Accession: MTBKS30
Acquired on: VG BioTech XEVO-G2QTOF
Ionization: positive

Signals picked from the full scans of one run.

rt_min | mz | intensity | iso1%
4.34 | 169.090 | 5.6e2 | -
4.34 | 1186.373 | 9.4e2 | -
4.34 | 611.299 | 5.4e2 | -
4.34 | 404.189 | 1.4e3 | -
4.34 | 607.284 | 1.0e3 | -
4.35 | 207.067 | 7.9e2 | -
4.35 | 1185.364 | 7.6e2 | -
4.35 | 576.272 | 6.2e2 | -
4.35 | 609.301 | 6.0e2 | -
4.35 | 585.241 | 5.8e2 | -
4.35 | 803.205 | 1.4e3 | -
4.35 | 423.286 | 6.5e2 | -
4.35 | 283.169 | 5.7e2 | -
4.35 | 606.267 | 1.4e3 | -
4.35 | 640.279 | 8.5e2 | 25
4.35 | 621.367 | 6.0e2 | -
4.35 | 583.218 | 1.2e3 | -
4.35 | 210.156 | 8.6e2 | -
4.35 | 625.181 | 5.7e2 | -
4.36 | 949.286 | 1.1e3 | -
4.36 | 592.277 | 5.6e2 | -
4.36 | 476.217 | 5.8e2 | -
4.36 | 149.096 | 5.5e2 | -
4.36 | 603.354 | 1.2e3 | -
4.36 | 603.340 | 6.3e2 | -
4.36 | 804.222 | 6.2e2 | -
4.36 | 423.298 | 6.1e2 | -
4.36 | 227.163 | 5.4e2 | -
4.36 | 158.961 | 7.9e2 | -
4.36 | 173.133 | 7.6e2 | -
4.36 | 621.357 | 6.4e2 | -
4.37 | 441.299 | 1.3e3 | 44
4.37 | 964.285 | 1.2e3 | -
4.37 | 169.086 | 1.2e3 | -
4.37 | 464.207 | 9.2e2 | -
4.37 | 345.244 | 5.5e2 | -
4.37 | 192.149 | 1.2e3 | -
4.37 | 585.236 | 8.8e2 | -
4.37 | 213.075 | 6.5e2 | -
4.37 | 207.138 | 6.4e2 | -
4.37 | 469.256 | 6.2e2 | -
4.37 | 449.110 | 8.2e2 | 22
4.37 | 595.160 | 6.9e2 | -
4.37 | 287.236 | 6.8e2 | -
4.37 | 405.276 | 6.5e2 | -
4.37 | 149.132 | 6.2e2 | -
4.37 | 345.138 | 5.5e2 | -
4.37 | 192.145 | 1.1e3 | -
4.37 | 803.199 | 1.1e3 | -
4.37 | 423.286 | 8.9e2 | -
4.37 | 592.199 | 8.9e2 | -
4.37 | 608.297 | 1.3e3 | 31
4.37 | 137.095 | 1.2e3 | -
4.37 | 323.258 | 7.3e2 | -
4.38 | 563.199 | 1.7e3 | -
4.38 | 314.139 | 1.6e3 | -
4.38 | 405.127 | 8.1e2 | -
4.38 | 611.158 | 7.9e2 | -
4.38 | 345.132 | 7.7e2 | -
4.38 | 409.163 | 7.6e2 | -
4.38 | 330.134 | 5.8e2 | -
4.38 | 621.376 | 5.7e2 | -
4.38 | 610.299 | 9.0e2 | -
4.38 | 627.288 | 1.0e3 | -
4.38 | 225.147 | 8.3e2 | -
4.38 | 457.213 | 7.8e2 | 23
4.38 | 441.293 | 9.9e2 | -
4.38 | 624.271 | 9.1e2 | -
4.38 | 611.171 | 6.0e2 | -
4.38 | 621.363 | 5.4e2 | -
4.38 | 213.184 | 1.3e3 | -
4.38 | 225.152 | 7.4e2 | -
4.39 | 934.281 | 8.5e2 | -
4.39 | 923.322 | 5.5e2 | 38
4.39 | 1037.518 | 8.0e2 | -
4.39 | 325.114 | 7.0e2 | -
4.39 | 610.307 | 1.0e3 | -
4.39 | 563.190 | 8.1e2 | -
4.39 | 593.294 | 7.1e2 | -
4.39 | 213.192 | 6.3e2 | -
4.39 | 199.059 | 7.3e2 | -
4.39 | 457.221 | 7.2e2 | -
4.39 | 576.282 | 6.9e2 | -
4.39 | 267.177 | 6.7e2 | -
4.39 | 625.287 | 6.0e2 | -
4.40 | 441.300 | 5.4e2 | -
4.40 | 285.183 | 7.7e2 | -
4.40 | 857.273 | 8.5e2 | -
4.40 | 610.320 | 6.2e2 | -
4.40 | 199.063 | 5.6e2 | -
4.40 | 483.230 | 1.2e3 | 33
4.40 | 195.067 | 6.0e2 | -
4.40 | 483.249 | 1.2e3 | -
4.40 | 1037.495 | 7.2e2 | -
4.40 | 595.163 | 6.7e2 | -
4.41 | 628.318 | 5.7e2 | -
4.41 | 625.281 | 6.5e2 | -
4.41 | 609.291 | 6.2e2 | -
4.41 | 239.178 | 1.5e3 | 26
4.41 | 173.133 | 6.2e2 | -
4.41 | 314.135 | 6.2e2 | -
4.41 | 375.246 | 5.6e2 | -
4.41 | 457.208 | 1.8e3 | -
4.41 | 213.186 | 1.1e3 | -
4.41 | 576.272 | 6.6e2 | -
4.42 | 738.355 | 7.7e2 | -
4.42 | 475.232 | 7.8e2 | -
4.42 | 317.064 | 5.7e2 | -
4.42 | 608.281 | 1.9e3 | -
4.42 | 590.292 | 5.6e2 | -
4.42 | 610.299 | 8.4e2 | -
4.42 | 207.066 | 6.4e2 | -
4.43 | 604.249 | 8.0e2 | -
4.43 | 416.259 | 6.4e2 | -
4.43 | 590.273 | 6.1e2 | -
4.43 | 375.234 | 5.6e2 | -
4.43 | 592.311 | 8.0e2 | -
4.43 | 607.295 | 9.6e2 | -
4.43 | 594.302 | 5.4e2 | -
4.43 | 210.157 | 1.9e3 | -
4.43 | 372.207 | 6.9e2 | -
4.44 | 625.164 | 7.4e2 | -
4.44 | 151.111 | 7.4e2 | -
4.44 | 604.259 | 1.1e3 | -
4.44 | 622.273 | 6.5e2 | -
4.44 | 372.215 | 6.1e2 | -
4.44 | 158.961 | 9.8e2 | -
4.44 | 640.278 | 8.1e2 | -
4.44 | 169.082 | 6.4e2 | -
4.44 | 213.184 | 9.6e2 | 13
4.44 | 314.138 | 5.8e2 | -
4.44 | 251.128 | 5.7e2 | -
4.45 | 163.148 | 6.7e2 | -
4.45 | 787.206 | 6.1e2 | -
4.45 | 225.149 | 7.8e2 | -
4.45 | 163.146 | 6.5e2 | -
4.45 | 1169.401 | 8.6e2 | -
4.45 | 607.277 | 1.8e3 | -
4.45 | 624.285 | 1.6e3 | 42
4.45 | 339.108 | 1.3e3 | -
4.45 | 936.277 | 8.7e2 | -
4.45 | 372.211 | 7.6e2 | -
4.45 | 594.303 | 6.7e2 | -
4.46 | 787.215 | 6.3e2 | -
4.46 | 611.304 | 5.9e2 | -
4.46 | 1169.387 | 1.5e3 | -
4.46 | 409.165 | 1.1e3 | -
4.46 | 610.285 | 7.2e2 | -
4.46 | 604.250 | 9.7e2 | -
4.46 | 207.138 | 8.5e2 | -
4.46 | 607.281 | 1.4e3 | -
4.46 | 965.284 | 8.1e2 | -
4.46 | 622.283 | 6.5e2 | -
4.46 | 1170.400 | 6.4e2 | 56
4.46 | 595.167 | 5.4e2 | -
4.47 | 625.149 | 7.4e2 | -
4.47 | 457.198 | 6.5e2 | -
4.47 | 594.292 | 7.8e2 | -
4.47 | 173.134 | 7.2e2 | -
4.48 | 711.271 | 7.7e2 | -
4.48 | 626.303 | 6.1e2 | -
4.48 | 457.294 | 8.2e2 | -
4.48 | 738.337 | 5.4e2 | -
4.48 | 608.295 | 1.9e3 | -
4.48 | 339.107 | 9.8e2 | -
4.48 | 416.257 | 6.7e2 | -
4.48 | 593.278 | 5.8e2 | -
4.49 | 225.148 | 9.1e2 | -
4.49 | 609.291 | 9.8e2 | -
4.49 | 137.096 | 9.0e2 | -
4.49 | 737.333 | 1.1e3 | 57
4.50 | 371.206 | 7.1e2 | -
4.50 | 622.256 | 5.6e2 | -
4.50 | 583.220 | 1.1e3 | 34
4.50 | 595.307 | 5.7e2 | -
4.50 | 433.113 | 5.5e2 | -
4.50 | 423.293 | 6.1e2 | -
4.50 | 111.020 | 5.4e2 | -
4.50 | 609.306 | 6.0e2 | -
4.50 | 934.257 | 7.5e2 | -
4.51 | 933.279 | 1.5e3 | -
4.51 | 787.213 | 1.0e3 | 42
4.51 | 574.283 | 6.9e2 | -
4.51 | 564.298 | 5.7e2 | -
4.51 | 622.280 | 1.8e3 | -
4.51 | 609.280 | 7.4e2 | -
4.51 | 207.069 | 5.4e2 | -
4.51 | 610.325 | 6.8e2 | -
4.51 | 609.298 | 1.1e3 | -
4.51 | 578.305 | 8.7e2 | 25
4.51 | 591.264 | 7.3e2 | -
4.52 | 194.161 | 8.0e2 | -
4.52 | 577.279 | 7.3e2 | 37
4.52 | 611.307 | 6.2e2 | -
4.52 | 416.270 | 5.7e2 | -
4.52 | 610.300 | 1.8e3 | -
4.52 | 577.309 | 1.7e3 | -
4.52 | 169.089 | 6.9e2 | -
4.52 | 740.354 | 6.0e2 | -
4.52 | 303.057 | 5.4e2 | -
